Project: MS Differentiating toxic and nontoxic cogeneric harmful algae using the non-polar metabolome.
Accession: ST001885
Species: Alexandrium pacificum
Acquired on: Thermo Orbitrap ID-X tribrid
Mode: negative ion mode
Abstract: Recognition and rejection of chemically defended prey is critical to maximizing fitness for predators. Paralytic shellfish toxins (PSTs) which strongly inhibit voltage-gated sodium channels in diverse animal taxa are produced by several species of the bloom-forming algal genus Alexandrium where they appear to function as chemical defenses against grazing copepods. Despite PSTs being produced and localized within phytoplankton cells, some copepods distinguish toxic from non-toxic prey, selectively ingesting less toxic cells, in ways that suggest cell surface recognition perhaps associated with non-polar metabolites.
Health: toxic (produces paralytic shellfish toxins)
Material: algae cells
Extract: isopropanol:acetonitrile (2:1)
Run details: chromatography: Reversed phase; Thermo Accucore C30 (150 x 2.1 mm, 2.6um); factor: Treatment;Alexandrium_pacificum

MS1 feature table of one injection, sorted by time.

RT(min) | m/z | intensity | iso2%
3.71 | 411.221 | 5.1e5 | -
3.71 | 621.521 | 5.1e5 | -
3.71 | 749.630 | 3.5e5 | -
3.71 | 465.432 | 2.9e5 | -
3.71 | 823.569 | 2.9e5 | -
3.71 | 539.469 | 2.8e5 | -
3.71 | 679.624 | 2.8e5 | -
3.71 | 705.604 | 2.7e5 | -
3.71 | 623.526 | 2.2e5 | -
3.71 | 720.448 | 2.1e5 | -
3.71 | 817.514 | 2.0e5 | -
3.71 | 638.544 | 2.0e5 | -
3.71 | 664.596 | 1.8e5 | -
3.71 | 345.104 | 1.7e5 | -
3.71 | 805.693 | 1.4e5 | -
3.71 | 811.498 | 1.4e5 | -
3.72 | 609.546 | 9.1e5 | -
3.72 | 621.546 | 8.9e5 | -
3.72 | 686.477 | 7.0e5 | -
3.72 | 579.499 | 5.4e5 | -
3.72 | 509.459 | 5.4e5 | -
3.72 | 651.557 | 5.1e5 | -
3.72 | 1239.652 | 4.9e5 | -
3.72 | 735.615 | 4.1e5 | -
3.72 | 746.506 | 4.0e5 | -
3.72 | 694.607 | 3.4e5 | -
3.72 | 665.572 | 3.1e5 | -
3.72 | 482.430 | 3.1e5 | -
3.72 | 649.541 | 3.0e5 | -
3.72 | 647.598 | 2.6e5 | -
3.72 | 695.525 | 2.3e5 | -
3.72 | 452.419 | 2.2e5 | -
3.72 | 763.646 | 2.2e5 | -
3.72 | 751.646 | 2.0e5 | -
3.72 | 779.641 | 1.9e5 | -
3.72 | 733.599 | 1.8e5 | -
3.72 | 653.572 | 1.8e5 | -
3.72 | 695.619 | 1.8e5 | -
3.72 | 833.688 | 1.8e5 | -
3.72 | 902.637 | 1.7e5 | -
